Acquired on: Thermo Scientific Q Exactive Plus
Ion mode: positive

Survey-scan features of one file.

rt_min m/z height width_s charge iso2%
1.27 246.1085 1.6e6 3 1 27
1.27 190.1073 1.5e6 3 - -
1.27 146.1307 1.5e6 2 - -
1.27 320.1449 1.5e6 2 - -
1.27 148.0967 1.4e6 2 - -
1.27 258.1084 1.3e6 2 - -
1.27 140.0341 1.3e6 4 - -
1.27 154.0974 1.3e6 2 - -
1.27 106.0486 1.3e6 2 - -
1.27 236.1029 1.2e6 2 - -
1.27 151.0553 1.2e6 2 - -
1.27 210.0759 1.1e6 2 - -
1.27 119.0834 1.1e6 2 - -
1.27 226.1186 1.0e6 2 - -
1.27 192.0324 9.6e5 3 - -
1.27 290.1346 9.3e5 2 - -
1.27 169.0355 8.9e5 2 - -
1.27 321.0927 8.8e5 2 - -
1.27 136.0618 8.5e5 2 - -
1.27 112.0392 8.2e5 2 - -
1.27 294.1182 7.8e5 2 - -
1.27 121.0317 7.8e5 16 - -
1.27 303.1188 6.9e5 2 - -
1.27 349.1346 6.8e5 2 - -
1.27 292.1024 6.6e5 3 - -
1.27 148.0425 6.4e5 2 - -
1.27 226.0820 6.3e5 2 - -
1.27 170.0812 6.3e5 2 - -
1.27 196.0603 6.2e5 3 - -
1.27 176.0916 6.0e5 4 - -
1.27 301.1503 6.0e5 3 - -
1.27 272.1716 5.9e5 2 - -
1.27 318.1292 5.8e5 2 - -
1.27 250.1284 5.8e5 2 - -
1.27 302.1344 5.8e5 3 - -
1.27 144.1018 5.7e5 3 - -
1.27 388.1938 5.5e5 2 - -
1.27 216.0977 5.4e5 3 - -
1.27 201.1232 5.1e5 3 - -
1.27 117.0546 4.9e5 5 - -
1.27 256.0814 4.9e5 2 - -
1.27 222.1125 4.7e5 4 - -
1.27 222.0973 4.6e5 4 - -
1.27 189.0868 4.5e5 2 - -
1.28 245.0768 4.3e6 3 - -
1.28 186.0760 3.8e6 3 - -
1.28 418.1915 3.1e6 4 1 -
1.28 85.0285 2.5e6 4 - -
1.28 345.1878 2.5e6 5 - -
1.28 383.1546 2.1e6 4 1 -
1.28 97.0284 2.0e6 3 - -
1.28 131.0338 1.4e6 3 - -
1.28 459.2304 1.4e6 3 - -
1.28 221.1019 1.3e6 3 - -
1.28 244.0817 1.3e6 3 - -
1.28 289.1392 1.2e6 2 - -
1.28 114.0549 1.1e6 4 - -
1.28 240.0864 9.2e5 3 - -
1.28 185.0808 8.2e5 3 - -
1.28 188.1154 7.2e5 3 - -
1.28 206.0659 6.9e5 3 - -
1.28 89.0597 6.4e5 5 - -
1.28 317.1815 6.4e5 3 - -
1.28 168.0655 6.1e5 3 - -
1.28 107.0701 6.1e5 3 - -
1.28 162.0760 6.1e5 3 - -
1.28 291.1546 5.5e5 2 - -
1.28 184.0604 4.8e5 3 - -
1.29 226.1073 1.1e6 4 - -
1.29 388.2185 7.7e5 4 - -
1.29 132.0655 5.5e5 4 - -
1.31 212.0374 6.9e5 4 - -
1.31 131.0704 5.0e5 224 - -
1.32 316.1402 9.9e5 4 - -
1.32 317.1705 8.7e5 3 - -
1.32 172.0604 6.9e5 5 - -
1.32 163.0753 5.8e5 3 - -
1.32 322.0765 5.0e5 4 - -
1.32 256.1177 4.7e5 3 - -
1.32 439.1206 4.6e5 8 - -
1.33 318.1194 3.6e6 5 1 -
1.33 137.0789 3.1e6 2 - -
1.33 371.1445 2.2e6 4 1 -
1.33 385.1600 1.4e6 5 1 -
1.34 142.1225 2.1e6 3 - -
1.34 268.1038 1.4e6 4 1 -
1.34 118.0650 4.6e5 6 - -
1.36 95.0490 3.9e6 5 1 -
1.36 363.1545 3.3e6 4 1 -
1.36 103.0541 1.4e6 16 1 -
1.36 183.0783 1.1e6 3 - -
1.36 107.0489 1.1e6 7 - -
1.36 137.0595 7.5e5 5 - -
1.37 582.2384 4.0e6 7 1 8
1.37 205.1182 2.8e6 4 1 -
1.37 240.1803 4.6e5 6 - -
1.38 401.1651 5.8e5 5 - -
1.38 272.1238 5.7e5 5 - -
1.38 405.1286 4.9e5 7 - -
1.40 98.5119 2.6e6 16 - -
1.40 497.1967 1.5e6 5 1 -
1.40 160.1463 1.2e6 5 1 -
1.40 176.0915 6.2e5 6 - -
1.40 317.2907 5.6e5 4 - -
1.41 427.2296 6.0e5 8 - -
1.42 188.1279 1.8e6 6 1 15
1.42 232.1290 7.3e5 5 - -
1.42 221.0917 6.7e5 5 - -
1.42 318.1293 5.0e5 5 - -
1.43 132.0953 2.6e6 7 - -
1.43 450.1614 9.2e5 8 1 -
1.43 246.1447 7.9e5 4 - -
1.43 132.0518 4.8e5 3 - -
1.45 114.0912 3.2e6 5 - -
1.45 189.1232 3.1e6 5 1 -
1.45 159.0288 2.0e6 5 1 -
1.45 227.1388 1.4e6 13 - -
1.45 141.0181 9.9e5 6 - -
1.45 252.1089 6.0e5 4 - -
1.46 294.1180 2.9e6 5 1 -
1.46 206.1022 2.0e6 5 1 -
1.46 276.1075 1.6e6 5 1 -
1.46 94.0651 7.4e5 5 - -
1.46 425.2123 7.3e5 5 - -
1.46 226.1548 5.2e5 5 - -
1.47 132.1058 4.3e6 8 1 -
1.47 240.0864 3.0e6 5 1 -
1.47 132.1099 1.4e6 7 - -
1.47 87.0934 1.2e6 5 - -
1.47 101.0232 1.1e6 5 - -
1.47 132.0919 1.0e6 4 - -
1.47 567.1898 1.0e6 5 1 -
1.47 132.0522 8.9e5 5 - -
1.47 383.1473 7.2e5 8 1 -
1.47 319.1494 6.3e5 5 1 -
1.47 115.0751 6.0e5 6 - -
1.47 360.1762 5.0e5 6 - -
1.47 263.1962 4.6e5 4 - -
1.49 355.1495 2.3e6 6 1 -
1.49 552.1786 1.6e6 5 1 -
1.49 99.0440 6.9e5 8 - -
1.49 188.0552 6.6e5 6 - -
1.49 148.0424 6.0e5 6 - -
1.50 113.0344 4.1e6 8 1 -
1.50 224.0551 2.2e6 7 1 -
1.50 400.1821 1.4e6 5 1 -
1.50 537.1677 1.4e6 5 1 -
1.50 129.1021 1.3e6 5 - -
1.50 206.0446 1.2e6 7 1 -
1.50 117.0545 1.1e6 7 - -
1.50 81.0337 5.4e5 4 - -
1.50 443.1879 4.9e5 5 - -
1.51 138.0912 1.9e6 5 1 -
1.51 487.2139 9.3e5 4 1 -
1.51 406.1715 8.9e5 4 - -
1.52 114.0912 3.2e6 3 - -
1.52 416.2246 7.5e5 7 - -
1.54 151.0614 1.7e6 5 - -
1.54 187.1075 4.9e5 7 - -
1.55 315.1773 1.3e6 6 1 -
1.58 229.1183 2.2e6 6 1 5
1.58 121.0315 4.7e5 7 - -
1.59 230.1135 1.3e6 8 1 -
1.60 217.1548 6.9e5 5 - -
1.60 263.1963 5.8e5 5 - -
1.61 220.1179 3.7e6 18 1 -
1.61 133.0992 2.8e6 8 1 -
1.63 294.1544 1.5e6 12 1 -
1.63 261.1444 1.4e6 8 1 -
1.63 86.0996 7.7e5 8 - -
1.65 520.1891 7.5e5 5 1 -
1.68 244.2018 1.3e6 6 1 -
1.70 253.0930 2.2e6 11 - -
1.70 138.0428 4.7e5 10 - -
1.72 505.1784 2.2e6 5 1 5
1.73 114.0913 3.9e6 19 - -
1.73 182.0673 1.5e6 7 1 -
1.73 467.2245 1.0e6 6 1 -
1.74 184.0604 1.3e6 8 1 -
1.74 203.1390 5.6e5 9 1 -
1.77 140.0342 5.0e5 8 - -
1.78 88.0758 3.8e6 8 - -
1.80 196.1543 2.2e6 8 1 -
1.83 168.1231 1.6e6 8 1 -
1.84 163.0714 1.1e6 7 - -
1.85 138.0913 2.7e6 5 - -
1.85 153.0407 1.5e6 5 - -
1.92 254.1609 2.3e6 6 1 -
1.93 153.0407 2.5e6 6 1 -
1.93 98.5120 2.9e6 44 - -
1.93 113.9637 1.7e6 61 - -
1.98 213.0870 1.6e6 8 1 -
2.07 89.0791 2.8e6 5 1 -
2.07 204.0867 8.8e5 9 1 -
2.13 100.0757 4.2e6 16 - -
2.15 638.2865 6.1e5 10 1 8
2.34 86.0966 1.1e6 41 - -
2.41 127.0502 3.4e6 11 - -
2.41 301.1505 5.2e5 9 1 -
2.43 167.0564 1.6e6 11 1 -
